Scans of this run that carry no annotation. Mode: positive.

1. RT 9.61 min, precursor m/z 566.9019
129.992; 9
151.039; 10
158.964; 34
200.957; 10
223.932; 8
226.952; 100
227.955; 9
228.948; 9
240.210; 11
262.899; 8
310.934; 14
361.013; 12
378.229; 11
389.270; 8
390.834; 10
390.866; 11
407.831; 8
463.317; 9
469.214; 9
475.399; 10
524.880; 9
565.382; 9

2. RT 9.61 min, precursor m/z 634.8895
158.966; 32
160.974; 8
175.145; 9
200.958; 8
226.952; 100
226.992; 9
227.958; 14
230.927; 9
277.143; 8
277.176; 9
292.909; 9
299.203; 8
305.209; 7
316.935; 11
426.248; 9
429.335; 7
430.926; 9
432.972; 10
497.391; 7
508.841; 8
514.888; 10
556.830; 8

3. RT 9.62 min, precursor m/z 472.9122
129.988; 28
135.004; 26
136.003; 17
158.960; 15
200.953; 100
200.983; 13
226.949; 16
249.165; 13
254.141; 12
268.931; 14
269.075; 14
269.941; 14
335.214; 15
337.214; 12
371.302; 13
389.309; 14
391.314; 16
420.234; 16
431.846; 16
452.307; 15
471.333; 17
471.372; 20

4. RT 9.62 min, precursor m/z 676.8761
95.088; 40
132.065; 22
175.134; 19
200.955; 98
208.179; 17
218.921; 15
226.952; 28
247.240; 21
265.963; 14
268.935; 14
270.974; 16
336.927; 100
341.162; 16
344.840; 14
404.921; 24
404.954; 18
475.034; 17
509.820; 15
511.129; 15
540.865; 19
571.427; 20
617.487; 23

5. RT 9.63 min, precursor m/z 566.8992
158.962; 54
159.978; 11
198.958; 9
216.921; 11
225.131; 11
225.188; 9
226.954; 100
227.958; 8
294.936; 11
296.967; 10
313.865; 9
360.867; 10
361.003; 8
372.259; 8
450.190; 10
455.301; 8
477.838; 9
504.797; 10
505.370; 9
507.380; 11
564.390; 9
565.292; 9

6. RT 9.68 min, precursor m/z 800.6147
90.978; 16
104.105; 13
132.991; 14
135.122; 12
184.073; 38
200.956; 14
226.953; 32
257.927; 13
261.223; 25
273.151; 14
303.238; 12
314.223; 14
341.224; 13
360.264; 12
368.882; 12
376.922; 12
441.300; 12
468.882; 15
624.885; 12
667.116; 16
796.247; 14
800.606; 100

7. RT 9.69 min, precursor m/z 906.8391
158.967; 17
223.140; 17
226.950; 33
247.074; 20
294.937; 22
362.931; 22
364.937; 17
430.916; 100
431.358; 19
439.160; 19
498.906; 28
566.869; 27
638.083; 16
678.721; 20
771.392; 23
771.480; 21
771.602; 18
780.578; 19
781.251; 23
793.537; 20
808.819; 20
821.570; 19

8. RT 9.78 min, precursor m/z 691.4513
90.980; 49
129.985; 42
192.205; 44
200.952; 100
216.917; 84
226.951; 41
251.093; 69
252.095; 44
267.126; 35
270.968; 49
286.975; 35
325.165; 66
336.923; 56
351.099; 42
404.912; 61
420.874; 40
430.907; 37
477.883; 37
579.293; 39
631.408; 99
688.471; 54
689.494; 54

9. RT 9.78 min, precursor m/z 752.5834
133.110; 21
158.970; 38
183.143; 17
216.923; 17
226.953; 33
227.957; 20
256.978; 17
258.227; 19
275.240; 21
280.263; 22
353.935; 21
394.326; 19
542.505; 20
554.498; 30
555.481; 25
572.505; 67
573.503; 100
576.695; 19
607.829; 17
734.553; 26
735.569; 29
750.584; 26

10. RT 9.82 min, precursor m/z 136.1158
91.060; 4
93.069; 6
94.065; 5
103.058; 5
105.064; 5
106.066; 19
107.074; 10
109.085; 6
115.053; 5
116.059; 5
118.061; 3
119.073; 4
120.081; 34
121.090; 100
122.076; 5
122.098; 5
124.080; 5
124.100; 5
130.068; 5
132.077; 5
134.100; 20
136.113; 33

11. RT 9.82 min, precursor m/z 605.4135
151.081; 16
158.963; 19
161.067; 16
181.092; 15
191.070; 18
200.950; 100
207.066; 26
208.070; 16
225.075; 60
226.951; 38
249.158; 15
336.924; 17
356.212; 18
411.265; 17
433.262; 22
434.245; 16
493.279; 20
545.379; 40
546.384; 19
602.436; 18
603.214; 17
603.429; 15

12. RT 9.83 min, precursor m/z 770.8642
135.005; 14
150.124; 11
184.077; 14
226.952; 100
228.962; 14
243.944; 13
270.980; 13
280.123; 10
294.939; 23
361.150; 12
362.925; 51
389.208; 13
413.263; 10
430.915; 59
450.883; 14
453.892; 16
497.386; 33
498.909; 22
502.987; 10
579.348; 12
709.515; 22
727.460; 11

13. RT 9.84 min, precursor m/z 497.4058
90.971; 12
90.996; 15
158.965; 100
221.089; 10
226.954; 65
246.919; 10
294.923; 11
298.920; 11
301.200; 13
317.919; 12
337.201; 10
348.885; 9
452.414; 8
453.406; 8
492.342; 10
493.433; 9
494.564; 11
494.765; 9
495.265; 9
495.332; 9
495.369; 12
495.572; 9

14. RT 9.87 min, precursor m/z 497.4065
90.975; 16
135.058; 16
158.966; 100
159.971; 15
160.977; 14
172.122; 17
193.084; 14
226.953; 55
254.907; 14
298.915; 15
307.150; 18
366.930; 16
371.258; 18
393.192; 16
398.963; 12
427.212; 12
457.338; 15
494.574; 13
495.194; 13
495.241; 15
495.326; 18
495.564; 15

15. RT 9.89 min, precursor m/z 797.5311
124.999; 29
178.115; 25
184.072; 33
185.071; 27
198.957; 26
226.954; 100
249.140; 25
320.862; 27
374.900; 23
414.890; 23
420.838; 27
430.911; 23
434.887; 23
441.323; 26
446.926; 26
495.299; 34
497.325; 24
524.832; 23
550.784; 23
629.741; 24
771.122; 25
782.025; 24

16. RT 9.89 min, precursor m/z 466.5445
121.035; 63
135.000; 54
156.984; 53
158.970; 97
179.107; 92
179.152; 51
216.920; 61
226.953; 92
241.999; 32
245.865; 68
262.915; 41
265.960; 100
311.169; 69
344.116; 59
359.211; 63
374.923; 78
421.250; 71
463.065; 61
464.261; 69
464.317; 59
464.900; 42

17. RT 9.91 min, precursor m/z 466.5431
90.977; 57
129.979; 72
158.960; 64
162.998; 69
214.256; 53
219.139; 62
226.956; 68
242.276; 67
261.156; 74
270.321; 54
293.141; 47
294.304; 60
295.151; 47
332.009; 54
341.232; 79
390.854; 56
401.227; 100
408.901; 49
453.150; 89
463.409; 47
464.233; 71
464.296; 61

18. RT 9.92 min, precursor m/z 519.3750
135.006; 23
140.980; 21
226.956; 15
244.983; 23
249.917; 15
381.305; 16
386.184; 15
391.327; 26
407.243; 100
408.243; 28
409.247; 35
425.304; 15
452.324; 16
459.241; 19
463.319; 16
471.308; 15
485.336; 16
488.313; 18
516.461; 14
517.031; 16
517.364; 14
517.432; 15

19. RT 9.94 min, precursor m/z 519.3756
123.042; 21
158.970; 42
167.073; 22
200.946; 29
265.970; 23
295.122; 54
299.185; 22
300.919; 30
320.132; 23
352.204; 23
381.289; 22
382.300; 29
388.857; 33
407.240; 100
408.238; 33
446.409; 24
449.256; 35
453.052; 22
475.338; 23
499.364; 23
517.360; 33
517.445; 24

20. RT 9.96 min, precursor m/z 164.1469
93.057; 10
103.049; 12
105.043; 9
115.057; 11
119.068; 11
120.082; 20
121.089; 12
122.090; 11
133.080; 9
134.097; 100
134.988; 10
135.105; 74
136.107; 15
147.108; 10
148.112; 26
149.119; 40
150.118; 6
162.122; 12
164.144; 22

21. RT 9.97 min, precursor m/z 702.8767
158.965; 9
191.103; 5
226.952; 100
236.188; 6
257.936; 6
294.943; 19
295.941; 6
298.927; 6
302.125; 5
362.921; 19
363.929; 12
404.913; 6
430.918; 17
466.535; 7
488.848; 5
529.315; 8
588.810; 7
640.115; 6
640.453; 10
669.821; 6
699.955; 6
700.483; 28

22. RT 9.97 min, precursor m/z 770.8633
125.008; 8
158.960; 8
174.944; 7
184.073; 100
184.104; 9
185.077; 23
186.079; 7
226.952; 57
294.939; 24
345.205; 7
362.924; 38
363.922; 13
368.400; 7
378.194; 8
390.865; 7
416.862; 7
430.911; 39
532.796; 8
536.809; 8
684.852; 9
705.409; 7
768.590; 16

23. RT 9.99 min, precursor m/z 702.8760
158.965; 5
200.949; 7
204.073; 5
205.043; 5
226.951; 100
227.953; 6
228.147; 6
235.196; 4
294.939; 7
302.219; 4
320.152; 5
331.207; 6
362.930; 46
362.966; 5
363.919; 5
394.237; 5
401.234; 5
431.924; 5
517.483; 5
540.848; 4
641.783; 4
700.480; 21

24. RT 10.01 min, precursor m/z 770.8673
124.998; 4
158.970; 5
162.945; 4
184.075; 100
185.079; 5
186.075; 8
221.977; 4
226.953; 26
227.953; 8
242.920; 5
294.944; 5
295.939; 5
337.281; 4
362.930; 25
397.874; 4
430.911; 11
460.808; 4
521.813; 4
595.244; 4
703.929; 5
768.369; 5
768.583; 6

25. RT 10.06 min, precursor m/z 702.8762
135.005; 9
137.061; 8
158.964; 18
184.082; 9
226.952; 100
227.070; 8
227.963; 11
228.974; 7
246.153; 10
294.942; 24
362.927; 27
363.927; 7
430.916; 13
466.542; 8
474.337; 7
498.910; 11
505.333; 11
566.908; 9
643.460; 7
662.259; 8
700.490; 7
700.532; 7

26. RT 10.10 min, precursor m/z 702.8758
158.964; 24
159.968; 7
226.951; 100
227.957; 11
235.196; 6
244.955; 5
294.943; 11
322.886; 5
362.923; 39
363.920; 6
364.905; 6
366.379; 4
366.897; 6
367.859; 7
430.833; 6
430.911; 14
456.319; 5
469.921; 5
474.856; 8
498.909; 5
515.421; 5
634.880; 7

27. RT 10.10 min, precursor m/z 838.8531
158.966; 19
173.133; 14
203.008; 12
226.953; 100
259.938; 18
266.931; 15
294.935; 27
362.929; 95
363.929; 19
364.927; 12
421.242; 20
430.916; 79
438.192; 16
472.889; 13
498.898; 27
499.900; 12
566.877; 13
566.911; 23
567.911; 14
582.939; 13
712.277; 13
767.465; 15

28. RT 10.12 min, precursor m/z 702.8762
158.966; 29
161.014; 13
174.955; 15
226.951; 100
294.938; 23
295.956; 13
336.926; 11
359.235; 10
362.927; 34
363.954; 11
364.934; 12
420.308; 13
430.915; 24
431.932; 14
433.130; 10
434.917; 11
466.535; 9
502.902; 11
517.362; 10
569.317; 10
618.985; 10
699.494; 15

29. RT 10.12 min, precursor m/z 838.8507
158.968; 35
226.951; 52
252.162; 12
294.935; 23
299.059; 12
362.925; 55
363.927; 22
364.926; 17
376.884; 16
430.915; 100
431.921; 19
432.907; 15
472.912; 12
498.898; 15
588.788; 15
603.145; 12
650.816; 12
654.863; 12
747.825; 13
764.533; 13
791.564; 12
812.640; 15

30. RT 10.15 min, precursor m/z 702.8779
90.977; 7
158.962; 8
179.062; 7
180.958; 9
200.950; 7
216.930; 8
226.771; 10
226.953; 100
227.955; 10
263.158; 8
293.902; 8
294.935; 22
294.971; 9
346.169; 6
362.926; 27
363.951; 6
364.931; 7
431.923; 7
559.489; 7
599.501; 7
631.487; 7
639.796; 6

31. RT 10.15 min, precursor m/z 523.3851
73.080; 50
158.966; 62
162.940; 46
163.945; 33
192.927; 42
197.081; 44
226.950; 100
230.919; 32
249.160; 45
253.007; 58
253.879; 49
271.120; 34
391.225; 39
402.852; 41
413.260; 39
418.288; 36
456.270; 38
457.218; 36
460.706; 28
463.268; 39
486.258; 37
507.318; 66

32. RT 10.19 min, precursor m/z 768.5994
104.109; 5
125.001; 6
135.004; 8
158.965; 28
184.075; 100
184.112; 5
185.081; 12
205.084; 5
226.951; 66
362.926; 32
406.325; 5
410.835; 7
429.130; 6
430.922; 29
446.905; 5
548.801; 5
698.836; 6
707.501; 6
733.515; 5
766.464; 7
766.570; 9
768.600; 8

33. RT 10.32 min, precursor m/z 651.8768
146.982; 17
158.964; 28
174.952; 17
200.954; 36
226.952; 100
242.962; 17
243.945; 30
244.972; 21
254.109; 21
311.031; 21
322.168; 25
337.298; 17
364.055; 20
366.916; 21
369.127; 18
446.917; 25
447.919; 21
462.187; 27
539.312; 22
569.368; 18
591.097; 20
650.357; 17

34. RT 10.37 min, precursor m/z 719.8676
129.053; 19
135.005; 25
158.966; 26
174.937; 18
174.957; 25
200.955; 17
208.941; 18
226.953; 100
228.097; 20
242.928; 28
243.940; 26
244.987; 21
270.963; 16
310.927; 25
314.870; 16
378.917; 19
379.921; 18
423.316; 19
430.905; 17
445.309; 17
514.887; 24
562.293; 16

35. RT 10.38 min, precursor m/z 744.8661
132.991; 19
146.983; 22
158.963; 30
175.029; 16
184.078; 29
186.080; 17
200.953; 77
226.953; 100
233.077; 17
264.166; 15
270.980; 44
281.137; 21
336.930; 72
378.912; 18
399.400; 19
404.917; 15
431.912; 19
469.953; 19
472.895; 16
560.822; 16
702.794; 17
742.597; 15

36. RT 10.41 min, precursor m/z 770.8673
158.968; 20
184.075; 57
185.079; 7
204.113; 7
226.952; 100
227.950; 7
228.109; 7
294.937; 11
295.948; 7
296.983; 7
362.924; 54
363.918; 6
414.291; 7
430.918; 28
431.928; 12
433.925; 7
474.970; 9
477.228; 7
498.904; 8
569.378; 7
683.808; 7
768.577; 13

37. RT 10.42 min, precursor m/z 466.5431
77.891; 20
90.980; 41
135.001; 46
158.963; 51
213.039; 48
226.954; 100
262.869; 54
270.311; 45
284.965; 48
333.136; 50
349.191; 41
407.098; 47
433.240; 46
463.501; 28
464.246; 20
464.287; 43
464.319; 27

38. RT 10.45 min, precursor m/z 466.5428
123.038; 63
129.987; 100
146.987; 74
158.962; 91
172.108; 37
175.956; 36
178.093; 52
200.943; 38
242.280; 47
322.957; 51
404.264; 41
404.312; 70
411.245; 21
412.828; 35
463.347; 23
463.851; 19
464.295; 69

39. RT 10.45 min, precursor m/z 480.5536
133.082; 12
193.080; 14
202.988; 12
216.923; 14
218.926; 16
235.128; 12
247.115; 14
274.923; 11
276.934; 13
278.180; 11
279.985; 9
284.895; 10
343.134; 13
363.106; 12
366.904; 16
392.846; 11
410.208; 9
412.998; 17
441.300; 11
463.377; 12
478.283; 14
480.549; 100

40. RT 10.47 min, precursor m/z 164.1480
106.069; 7
108.091; 6
117.079; 5
120.080; 9
121.085; 6
131.056; 8
132.080; 7
133.092; 8
134.097; 57
135.105; 100
135.134; 9
136.108; 7
146.101; 9
147.108; 9
148.111; 24
149.120; 40
150.092; 8
164.145; 17

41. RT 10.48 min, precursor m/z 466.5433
90.977; 100
95.086; 96
107.969; 98
129.987; 91
158.962; 63
181.944; 85
197.981; 31
226.948; 85
240.256; 70
242.287; 82
252.235; 63
270.310; 100
295.240; 96
399.192; 52
419.271; 72
464.299; 89

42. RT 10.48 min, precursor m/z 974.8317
158.963; 29
216.923; 17
226.952; 43
268.967; 15
294.931; 26
362.928; 20
404.911; 17
430.919; 100
431.937; 19
437.198; 16
462.954; 14
498.894; 33
566.886; 26
567.887; 25
573.884; 17
634.865; 20
702.852; 14
711.067; 18
730.322; 15
790.608; 14
796.787; 15
807.750; 23

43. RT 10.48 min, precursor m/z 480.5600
122.941; 44
135.004; 65
142.042; 35
149.019; 52
206.986; 100
207.132; 63
218.921; 73
226.941; 44
226.965; 79
230.933; 69
277.182; 79
313.215; 71
325.923; 65
411.286; 79
419.333; 73
433.249; 77
436.254; 92
478.580; 56

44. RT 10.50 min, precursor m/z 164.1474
95.076; 8
107.070; 8
107.084; 11
108.073; 10
116.058; 7
117.066; 13
118.076; 9
119.070; 17
120.080; 30
121.088; 26
130.065; 7
132.083; 8
134.098; 62
135.105; 100
136.105; 16
137.114; 8
144.077; 8
145.075; 9
146.076; 8
148.114; 21
149.119; 28
164.143; 18

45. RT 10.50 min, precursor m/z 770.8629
126.999; 15
158.973; 21
184.074; 86
185.079; 19
186.074; 14
226.951; 93
228.965; 16
294.937; 18
336.929; 11
352.895; 11
362.926; 100
363.929; 10
364.924; 20
381.293; 14
394.881; 10
412.845; 11
430.914; 51
489.271; 10
540.880; 11
699.592; 13
768.531; 12
768.580; 14

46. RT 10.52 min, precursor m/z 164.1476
91.056; 14
103.049; 10
106.063; 21
108.085; 11
110.066; 24
118.062; 9
119.077; 11
120.081; 28
121.089; 15
122.097; 11
132.083; 10
134.097; 65
134.120; 9
135.106; 100
136.104; 22
137.163; 9
146.095; 7
147.088; 11
148.113; 24
149.120; 21
150.121; 4
164.145; 35

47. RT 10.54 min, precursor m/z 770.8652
106.946; 8
150.126; 12
158.964; 24
184.075; 59
200.951; 9
216.929; 8
226.952; 100
227.958; 11
270.988; 8
294.941; 27
295.938; 10
362.925; 75
406.321; 7
427.152; 8
430.911; 35
433.224; 9
434.883; 8
435.302; 8
467.534; 8
566.895; 13
570.841; 9
768.591; 11

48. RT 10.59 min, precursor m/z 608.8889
128.143; 16
129.988; 15
135.003; 20
191.073; 15
197.974; 16
200.953; 100
216.930; 13
226.954; 42
239.969; 14
243.935; 13
249.116; 13
267.010; 14
268.955; 16
270.975; 21
273.823; 16
288.894; 15
336.928; 28
434.888; 16
471.360; 17
569.346; 17
605.432; 15
606.488; 13

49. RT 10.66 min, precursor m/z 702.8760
158.964; 19
159.973; 4
160.969; 4
200.959; 4
226.953; 100
227.952; 5
228.967; 5
294.939; 17
295.944; 4
321.249; 5
338.961; 4
362.928; 27
366.903; 4
430.912; 13
433.927; 5
437.183; 5
486.346; 5
498.906; 6
503.895; 5
562.870; 5
597.403; 6
699.543; 5

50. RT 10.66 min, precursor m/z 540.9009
129.993; 21
132.989; 30
135.005; 30
147.007; 10
158.962; 12
197.978; 9
200.953; 100
201.958; 13
202.961; 10
223.103; 10
226.957; 16
243.957; 10
265.952; 9
265.978; 11
270.987; 17
286.310; 10
308.907; 9
329.148; 12
350.810; 9
502.511; 19
514.809; 10
539.353; 15

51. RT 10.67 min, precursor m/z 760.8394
158.969; 12
176.978; 15
200.960; 19
216.926; 23
226.954; 100
242.933; 18
270.966; 14
284.899; 13
286.913; 12
294.939; 12
311.167; 12
311.933; 12
336.930; 18
352.899; 13
404.924; 21
420.885; 20
422.888; 14
430.907; 25
689.589; 15
729.508; 14
732.511; 13
757.382; 13

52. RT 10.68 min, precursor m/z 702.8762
129.983; 6
146.980; 6
158.962; 15
159.847; 5
197.081; 5
226.952; 100
227.954; 15
228.957; 5
293.131; 5
294.938; 9
295.932; 5
327.150; 6
337.932; 6
342.874; 5
362.927; 28
430.909; 6
479.265; 6
514.889; 5
633.107; 5
643.490; 5
668.414; 5
699.557; 5

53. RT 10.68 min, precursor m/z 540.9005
129.989; 11
132.964; 10
135.002; 21
136.008; 11
158.969; 20
199.156; 9
200.952; 100
202.984; 9
226.955; 17
228.957; 10
261.095; 9
265.968; 10
270.972; 10
282.326; 11
310.917; 12
317.191; 11
333.901; 12
471.278; 17
502.490; 10
510.311; 12
538.582; 12
539.360; 10

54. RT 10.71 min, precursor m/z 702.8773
90.982; 3
158.965; 10
158.985; 6
200.958; 5
226.952; 100
227.955; 8
228.960; 4
294.939; 13
310.931; 5
362.927; 28
382.281; 3
402.176; 4
416.967; 4
430.838; 5
430.909; 13
430.950; 5
432.952; 4
498.920; 3
502.862; 4
670.489; 5
696.360; 3
699.579; 4

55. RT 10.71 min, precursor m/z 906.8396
135.009; 14
158.964; 14
226.952; 90
227.265; 15
324.165; 18
327.106; 13
352.997; 14
362.927; 59
390.205; 14
430.913; 100
431.911; 18
495.849; 15
498.900; 35
500.896; 14
557.898; 16
566.896; 32
569.878; 14
634.904; 14
677.847; 14
688.463; 13
855.805; 15
906.828; 14

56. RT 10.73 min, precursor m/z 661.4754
134.996; 16
150.124; 17
158.969; 28
208.073; 17
225.197; 14
226.953; 30
298.918; 14
303.010; 12
370.867; 16
379.230; 13
420.884; 13
455.323; 13
488.838; 15
549.330; 12
557.847; 17
599.501; 16
601.430; 16
602.448; 13
607.450; 12
638.835; 12
658.409; 15
661.469; 100

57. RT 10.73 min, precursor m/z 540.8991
133.980; 15
135.005; 26
150.134; 14
158.961; 25
199.095; 15
200.956; 100
200.987; 15
202.995; 14
222.123; 13
226.950; 19
227.959; 23
244.965; 17
263.257; 26
270.973; 16
286.306; 15
336.927; 15
362.934; 14
474.269; 16
480.500; 15
501.311; 14
538.592; 14
539.330; 15

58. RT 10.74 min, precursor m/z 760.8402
147.002; 18
158.965; 39
200.952; 26
217.916; 18
218.922; 15
226.953; 100
244.922; 16
268.942; 15
284.994; 15
294.938; 29
318.178; 18
352.904; 27
362.915; 23
394.839; 17
420.878; 30
421.910; 18
430.921; 18
488.873; 15
489.921; 15
523.597; 15
559.489; 15
705.498; 18

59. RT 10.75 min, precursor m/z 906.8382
135.003; 15
158.966; 24
200.947; 13
226.953; 100
268.965; 12
295.186; 11
355.087; 13
359.039; 16
362.928; 43
430.915; 38
431.909; 20
432.911; 14
445.272; 13
498.906; 29
499.908; 20
558.797; 13
566.882; 21
570.859; 11
634.881; 39
636.890; 13
661.461; 11
703.871; 11

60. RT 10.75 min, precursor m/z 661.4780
150.964; 54
158.966; 54
179.076; 55
189.123; 68
207.065; 67
225.079; 89
226.951; 97
243.088; 57
243.184; 54
252.868; 55
376.306; 52
377.198; 100
435.902; 55
439.900; 52
486.789; 58
550.347; 73
574.812; 72
601.434; 70
616.810; 51
617.413; 61
658.067; 95
658.495; 96

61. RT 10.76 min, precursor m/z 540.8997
129.989; 17
135.007; 45
137.052; 19
158.964; 33
191.082; 16
200.953; 100
220.113; 13
226.953; 13
263.241; 16
263.262; 15
264.252; 15
265.973; 13
272.147; 11
336.938; 17
371.204; 13
379.940; 12
473.320; 14
502.488; 12
505.374; 12
510.398; 11
538.599; 14
539.359; 22

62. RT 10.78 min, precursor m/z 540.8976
129.990; 10
135.002; 25
158.965; 12
197.975; 25
200.954; 100
201.953; 16
226.952; 17
244.971; 15
263.245; 14
272.124; 17
281.277; 14
299.131; 14
300.106; 19
337.968; 18
385.202; 13
394.455; 11
471.343; 15
472.921; 18
481.521; 11
503.367; 12
538.575; 21
538.615; 22

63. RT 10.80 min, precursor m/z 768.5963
135.004; 9
184.076; 37
185.075; 13
186.074; 10
191.067; 10
216.935; 10
226.953; 100
227.958; 19
263.122; 9
294.941; 12
301.075; 9
362.819; 12
362.849; 10
362.929; 60
430.908; 24
446.890; 10
488.858; 9
498.973; 9
514.875; 12
601.191; 11
705.523; 10
766.398; 12

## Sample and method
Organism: Porites compressa
Acquired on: maXis
Sample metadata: material: coral; method: maXis; health: bleached
Title: Coral Workshop Data Hawaii Institute of Marine Biology
Keywords: coral
